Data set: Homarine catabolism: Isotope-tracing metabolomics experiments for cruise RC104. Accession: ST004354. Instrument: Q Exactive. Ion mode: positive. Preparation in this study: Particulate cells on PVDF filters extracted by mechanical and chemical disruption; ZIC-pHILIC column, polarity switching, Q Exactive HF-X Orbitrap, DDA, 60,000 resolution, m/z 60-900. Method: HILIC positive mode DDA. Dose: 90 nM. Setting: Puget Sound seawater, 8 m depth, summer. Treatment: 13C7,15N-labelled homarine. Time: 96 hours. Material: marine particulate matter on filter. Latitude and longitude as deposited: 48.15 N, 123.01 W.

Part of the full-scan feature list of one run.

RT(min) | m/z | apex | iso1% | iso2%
19.74 | 226.159 | 8.2e3 | - | -
19.76 | 165.064 | 3.4e4 | - | -
19.76 | 167.043 | 9.0e3 | - | -
19.76 | 229.199 | 8.6e3 | - | -
19.76 | 184.075 | 8.3e3 | - | -
19.78 | 498.914 | 8.8e3 | - | -
19.78 | 286.985 | 7.7e3 | - | -
19.80 | 304.936 | 1.9e4 | - | -
19.82 | 269.974 | 1.1e4 | - | -
19.82 | 158.154 | 8.5e3 | - | -
19.82 | 406.917 | 8.2e3 | - | -
19.82 | 117.139 | 8.1e3 | - | -
19.85 | 136.971 | 2.4e4 | - | -
19.85 | 117.102 | 1.0e4 | - | -
19.85 | 142.004 | 9.2e3 | - | -
19.85 | 226.053 | 7.9e3 | - | -
19.85 | 181.162 | 7.8e3 | - | -
19.87 | 224.036 | 1.1e4 | - | -
19.87 | 229.072 | 9.9e3 | - | -
19.87 | 558.917 | 8.5e3 | - | -
19.89 | 82.538 | 6.4e4 | - | -
19.89 | 81.521 | 1.2e4 | - | -
19.89 | 142.048 | 1.2e4 | - | -
19.89 | 238.951 | 1.1e4 | - | -
19.92 | 180.997 | 8.8e3 | - | -
19.96 | 117.066 | 9.8e3 | - | -
19.96 | 121.973 | 7.7e3 | - | -
19.99 | 122.688 | 1.1e4 | - | -
19.99 | 123.394 | 1.0e4 | - | -
19.99 | 375.116 | 8.7e3 | - | -
19.99 | 123.065 | 8.1e3 | - | -
20.01 | 254.965 | 1.2e4 | - | -
20.01 | 224.987 | 9.9e3 | - | -
20.01 | 151.131 | 9.4e3 | - | -
20.01 | 409.983 | 8.6e3 | - | -
20.01 | 257.930 | 8.3e3 | - | -
20.01 | 122.970 | 8.1e3 | - | -
20.03 | 253.964 | 3.9e4 | - | -
20.03 | 307.956 | 1.5e4 | - | -
20.03 | 201.972 | 8.3e3 | - | -
